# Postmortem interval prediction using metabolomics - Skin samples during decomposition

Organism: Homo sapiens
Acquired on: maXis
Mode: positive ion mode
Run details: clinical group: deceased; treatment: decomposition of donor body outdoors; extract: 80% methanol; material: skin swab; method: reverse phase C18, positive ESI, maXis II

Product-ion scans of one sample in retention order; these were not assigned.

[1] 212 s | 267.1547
267.154: 100.0; 249.148: 7.0; 221.127: 5.0; 160.985: 4.8; 151.106: 5.9; 150.061: 5.1; 129.091: 5.9; 125.048: 4.9; 105.035: 4.8; 104.991: 5.7

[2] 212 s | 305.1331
305.133: 100.0; 294.086: 12.2; 286.138: 10.8; 282.893: 13.5; 271.086: 14.9; 257.051: 13.3; 230.993: 14.7; 183.142: 21.7; 119.856: 12.2; 89.060: 13.5

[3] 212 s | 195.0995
195.102: 100.0; 181.126: 16.6; 177.093: 9.0; 95.080: 21.9

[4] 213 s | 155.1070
155.109: 92.7; 138.100: 9.7; 137.096: 34.3; 119.089: 35.6; 109.104: 100.0; 109.079: 13.1; 101.059: 29.4; 99.042: 9.5; 95.084: 53.5; 95.068: 13.0

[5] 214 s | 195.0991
195.102: 100.0; 178.998: 9.6; 177.161: 11.1; 177.129: 20.1; 173.983: 9.6; 151.040: 13.0; 131.089: 8.0; 111.032: 9.4; 107.074: 7.6; 95.087: 8.2

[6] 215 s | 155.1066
155.104: 100.0; 137.098: 63.6; 137.056: 20.5; 134.014: 27.2; 131.044: 4.9; 113.022: 15.2; 109.099: 27.9; 105.036: 16.6; 95.083: 47.0; 93.068: 43.8

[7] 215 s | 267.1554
267.154: 100.0; 250.146: 6.0; 248.095: 6.4; 216.993: 6.7; 215.099: 5.3; 185.083: 6.8; 166.158: 6.2; 152.087: 5.6; 151.073: 10.2; 120.070: 5.6

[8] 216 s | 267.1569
267.154: 100.0; 265.137: 7.1; 265.115: 7.8; 250.190: 6.9; 249.142: 12.0; 219.134: 6.0; 208.098: 7.2; 180.082: 7.1; 179.103: 6.2; 131.087: 7.9

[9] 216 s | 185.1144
181.131: 60.0; 169.098: 36.0; 163.940: 57.3; 163.115: 100.0; 162.096: 34.7; 150.091: 34.7; 127.093: 43.3; 121.103: 41.3; 107.087: 43.3; 95.077: 38.7

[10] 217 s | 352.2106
350.205: 100.0; 350.147: 23.1; 333.201: 23.9; 297.221: 18.2; 290.175: 19.3; 249.070: 17.9; 245.112: 21.0; 217.169: 24.5; 195.101: 26.2; 181.101: 17.6

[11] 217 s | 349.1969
349.195: 100.0; 347.266: 4.6; 347.185: 7.0; 347.157: 10.0; 295.046: 4.6; 251.107: 4.3; 181.043: 5.0; 125.089: 4.5; 99.023: 4.3; 96.082: 4.1

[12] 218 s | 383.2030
381.284: 68.5; 381.237: 52.2; 381.189: 100.0; 338.192: 40.2; 310.118: 35.3; 296.131: 33.2; 245.122: 37.0; 225.104: 35.9; 183.098: 36.4; 167.073: 32.6

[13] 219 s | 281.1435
265.258: 100.0; 263.210: 61.6; 263.124: 61.6; 221.121: 87.5; 211.048: 61.6; 187.095: 55.8; 177.082: 75.0; 153.123: 70.0; 109.107: 55.0; 95.044: 60.0

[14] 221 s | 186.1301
186.129: 39.7; 181.128: 16.4; 164.118: 14.2; 163.116: 100.0; 155.087: 22.7; 146.094: 14.8; 145.111: 20.0; 139.101: 13.9; 112.081: 21.2; 105.027: 21.8

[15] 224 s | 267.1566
265.106: 43.7; 256.066: 100.0; 256.023: 52.1; 249.107: 68.9; 240.088: 44.5; 229.071: 51.3; 193.129: 55.5; 170.903: 54.6; 153.097: 47.1; 95.089: 59.7

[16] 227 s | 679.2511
367.169: 6.4; 366.140: 20.4; 366.117: 10.7; 365.135: 100.0; 365.071: 7.5; 339.102: 4.0; 338.111: 14.3; 337.188: 4.4; 337.104: 54.6; 335.179: 13.4

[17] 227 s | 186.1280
186.126: 100.0; 181.127: 36.0; 172.020: 5.4; 163.112: 67.1; 143.993: 19.8; 104.043: 5.0; 89.043: 25.2

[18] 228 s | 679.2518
677.350: 3.9; 366.138: 23.8; 366.100: 8.3; 365.134: 100.0; 363.209: 8.1; 351.217: 9.6; 338.100: 11.1; 337.106: 58.7; 337.050: 8.3; 335.179: 6.3

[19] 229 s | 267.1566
267.154: 100.0; 249.150: 13.0; 249.105: 19.9; 233.106: 8.7; 207.141: 7.7; 191.104: 7.4; 179.103: 10.2; 177.086: 9.1; 167.104: 7.4; 125.104: 10.2

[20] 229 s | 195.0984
195.099: 100.0; 193.131: 12.1; 193.049: 15.5; 176.102: 16.0; 150.103: 14.4; 135.048: 11.9; 133.106: 12.4; 113.051: 13.1; 107.067: 17.5; 99.083: 4.6

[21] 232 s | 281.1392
281.139: 100.0; 265.259: 19.0; 218.082: 19.4; 209.036: 24.8; 167.138: 23.5; 157.133: 25.2; 147.045: 19.0; 135.119: 26.8; 127.112: 18.4; 106.042: 21.6

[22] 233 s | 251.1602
251.158: 100.0; 249.123: 11.5; 241.056: 8.0; 233.136: 7.2; 222.963: 8.1; 183.000: 8.1; 173.133: 6.3; 141.087: 8.1; 139.108: 6.8; 135.116: 9.5

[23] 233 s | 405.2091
403.210: 30.0; 403.174: 22.4; 388.210: 22.4; 387.203: 100.0; 233.084: 40.9; 228.124: 23.6; 227.120: 55.9; 217.105: 27.8; 199.095: 52.4; 133.069: 22.0

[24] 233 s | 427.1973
425.248: 75.4; 425.213: 100.0; 333.171: 49.2; 321.160: 37.2; 320.006: 41.0; 239.096: 40.5; 217.076: 60.7; 181.097: 56.8; 119.085: 38.3; 94.070: 47.6

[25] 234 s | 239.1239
237.211: 23.7; 221.156: 22.7; 185.905: 27.1; 164.066: 41.1; 163.074: 100.0; 163.052: 31.4; 123.115: 27.1; 116.079: 30.9; 98.042: 26.6; 93.075: 25.6

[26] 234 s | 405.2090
403.172: 50.6; 387.198: 93.7; 386.219: 46.2; 385.219: 68.7; 337.102: 85.0; 269.140: 86.2; 243.124: 100.0; 233.079: 76.3; 227.127: 87.5; 99.045: 50.0

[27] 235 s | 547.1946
545.337: 2.7; 545.290: 2.4; 338.105: 16.6; 337.104: 100.0; 335.172: 2.4; 333.168: 2.7; 281.180: 2.4; 261.112: 3.6; 233.079: 14.2; 147.088: 3.2

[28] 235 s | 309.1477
309.149: 100.0; 307.150: 13.1; 291.198: 13.9; 267.104: 8.2; 200.047: 7.6; 185.098: 8.0; 162.063: 10.7; 161.062: 8.1; 137.055: 8.8; 123.041: 9.4

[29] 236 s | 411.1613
411.165: 100.0; 409.263: 41.3; 409.206: 42.8; 409.166: 17.5; 395.251: 20.8; 351.138: 22.0; 271.103: 16.4; 225.079: 17.3; 207.127: 17.3; 131.086: 30.7

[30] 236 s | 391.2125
391.207: 63.0; 374.218: 17.9; 373.219: 100.0; 355.212: 25.1; 245.135: 32.8; 231.130: 14.7; 227.128: 17.6; 217.144: 14.6; 217.123: 11.7; 189.111: 11.8

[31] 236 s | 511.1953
511.191: 100.0; 509.324: 11.2; 509.287: 13.1; 509.237: 10.9; 475.312: 5.3; 334.107: 6.2; 303.166: 8.9; 297.127: 7.1; 261.111: 14.3; 171.062: 7.3

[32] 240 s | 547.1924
349.203: 3.8; 339.115: 7.0; 338.113: 14.3; 338.063: 3.2; 338.028: 2.9; 337.105: 100.0; 337.032: 6.2; 335.189: 4.1; 234.134: 3.4; 233.072: 14.3

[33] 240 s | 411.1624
411.159: 100.0; 409.260: 46.8; 409.250: 41.0; 409.161: 38.1; 338.182: 20.1; 291.118: 21.4; 205.085: 26.5; 151.114: 21.4; 111.086: 18.2; 91.055: 17.7

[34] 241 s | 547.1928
337.103: 100.0; 337.055: 26.6; 311.184: 19.7; 311.158: 25.3; 309.188: 44.4; 309.134: 26.1; 307.157: 20.2; 262.108: 28.5; 261.101: 31.1; 105.037: 23.1

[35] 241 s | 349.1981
349.199: 100.0; 347.176: 21.2; 347.130: 16.1; 331.203: 16.4; 311.209: 15.5; 165.086: 15.1; 164.054: 14.9; 137.085: 16.1; 99.083: 16.8; 98.969: 13.6

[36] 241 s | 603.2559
368.153: 2.4; 367.213: 3.0; 367.139: 2.3; 366.138: 21.2; 366.071: 3.1; 365.134: 100.0; 365.062: 2.4; 262.112: 5.7; 261.107: 24.9; 203.064: 2.0

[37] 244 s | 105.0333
105.035: 100.0; 95.049: 10.2

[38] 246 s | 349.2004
349.199: 100.0; 294.334: 12.5; 231.030: 11.7; 219.129: 11.7; 211.143: 13.7; 197.134: 11.9; 187.112: 15.2; 163.078: 25.8; 115.077: 12.9; 84.088: 11.5

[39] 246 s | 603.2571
367.209: 3.7; 367.184: 5.3; 366.140: 24.8; 365.133: 100.0; 365.073: 10.2; 363.216: 2.2; 287.120: 2.3; 262.111: 7.6; 261.111: 39.3; 241.091: 2.4

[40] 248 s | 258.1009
258.103: 15.9; 241.141: 19.9; 240.194: 100.0; 240.134: 28.5; 240.109: 15.3; 216.033: 14.9; 164.080: 66.5; 163.072: 23.9; 152.104: 18.0; 105.035: 26.0

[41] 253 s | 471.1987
469.218: 4.4; 425.169: 3.8; 320.064: 3.8; 262.114: 18.4; 261.109: 100.0; 261.018: 4.0; 259.089: 8.5; 233.077: 31.9; 205.161: 3.9; 91.058: 4.2

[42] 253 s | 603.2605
601.258: 4.1; 366.142: 20.8; 366.096: 5.2; 365.199: 6.0; 365.136: 100.0; 337.112: 4.7; 287.125: 3.7; 262.112: 7.8; 261.101: 22.4; 202.000: 3.5

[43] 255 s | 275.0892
273.261: 30.0; 213.171: 40.0; 179.002: 44.7; 161.109: 34.7; 159.107: 75.3; 157.086: 70.6; 151.080: 31.2; 141.100: 100.0; 123.081: 30.0; 95.080: 28.8

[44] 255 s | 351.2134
351.210: 100.0; 349.193: 27.1; 349.171: 22.7; 349.131: 14.3; 349.095: 11.3; 331.184: 9.2; 294.110: 10.3; 293.071: 10.6; 244.039: 11.9; 217.113: 14.3

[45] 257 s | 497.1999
497.198: 18.9; 495.265: 2.7; 437.183: 5.6; 377.141: 3.2; 317.134: 2.5; 262.110: 9.5; 261.105: 79.5; 260.097: 9.7; 259.093: 100.0; 245.127: 3.6

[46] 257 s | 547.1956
338.113: 30.2; 338.061: 5.9; 337.101: 100.0; 337.018: 6.8; 279.091: 7.4; 265.119: 5.3; 262.106: 5.8; 259.103: 8.0; 234.089: 7.0; 233.079: 9.1

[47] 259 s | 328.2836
309.202: 56.4; 291.188: 49.4; 291.148: 42.3; 283.177: 61.6; 220.086: 46.8; 207.123: 42.3; 182.153: 42.9; 173.109: 46.8; 170.121: 60.3; 142.161: 100.0

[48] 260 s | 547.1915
545.317: 5.6; 544.297: 5.2; 338.108: 26.3; 337.102: 100.0; 307.192: 6.3; 286.190: 5.8; 265.081: 5.2; 261.096: 5.1; 181.084: 5.9; 163.085: 6.8

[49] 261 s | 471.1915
471.187: 44.5; 469.261: 9.9; 469.214: 12.1; 319.113: 10.0; 301.088: 11.2; 262.099: 9.4; 261.109: 100.0; 261.072: 20.0; 233.073: 32.0; 227.059: 18.5

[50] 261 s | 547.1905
545.280: 3.1; 338.102: 16.3; 337.101: 100.0; 309.172: 5.1; 307.176: 3.1; 261.118: 5.6; 235.013: 3.3; 233.076: 16.3; 233.041: 3.1; 211.091: 3.6

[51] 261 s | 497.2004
497.199: 44.8; 495.287: 12.1; 495.254: 9.6; 437.192: 9.5; 437.159: 8.2; 377.129: 13.2; 377.098: 9.1; 262.109: 11.4; 261.109: 100.0; 233.075: 11.4

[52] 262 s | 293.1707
277.215: 100.0; 274.167: 82.0; 233.084: 74.0; 223.024: 76.0; 215.009: 67.0; 197.014: 70.0; 179.142: 97.9; 159.081: 75.0; 149.133: 69.0; 107.085: 62.0

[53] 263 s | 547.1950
545.316: 7.9; 338.108: 31.2; 338.063: 6.0; 337.104: 100.0; 335.187: 4.1; 307.191: 4.9; 283.132: 4.4; 234.075: 4.6; 233.077: 15.3; 172.081: 3.7

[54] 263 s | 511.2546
509.276: 99.2; 509.207: 82.5; 508.296: 72.5; 495.279: 71.6; 431.274: 66.7; 337.101: 68.3; 267.126: 100.0; 261.109: 84.2; 225.105: 71.6; 179.117: 59.2

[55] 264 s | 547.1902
545.275: 5.8; 511.274: 4.1; 338.100: 26.5; 337.106: 100.0; 336.194: 5.1; 335.173: 4.3; 307.121: 5.2; 261.113: 6.1; 233.075: 12.8; 81.033: 4.4

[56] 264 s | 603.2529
366.134: 23.3; 365.135: 100.0; 337.097: 20.0; 293.168: 7.8; 261.104: 41.4; 261.043: 6.0; 253.057: 6.1; 244.119: 6.3; 243.112: 7.3; 165.086: 6.1

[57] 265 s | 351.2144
349.228: 48.2; 349.191: 100.0; 333.200: 37.2; 317.152: 29.6; 237.065: 29.1; 233.072: 35.2; 209.117: 37.7; 182.137: 30.7; 109.063: 34.2; 97.101: 33.7

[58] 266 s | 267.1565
267.154: 100.0; 249.201: 15.6; 249.167: 19.3; 215.035: 14.9; 196.114: 14.7; 170.086: 14.7; 115.111: 14.7; 110.079: 17.5; 98.067: 13.8; 83.089: 15.2

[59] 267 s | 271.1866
255.184: 72.1; 254.211: 73.4; 254.176: 72.1; 229.205: 97.5; 217.067: 73.4; 197.135: 77.2; 193.108: 100.0; 155.098: 70.9; 152.116: 72.1; 97.064: 92.4

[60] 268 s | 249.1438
249.146: 100.0; 226.161: 9.5; 207.087: 7.5; 197.181: 5.9; 173.003: 5.8; 165.125: 3.3; 145.106: 7.8; 124.083: 7.5; 115.114: 7.5; 105.028: 4.5
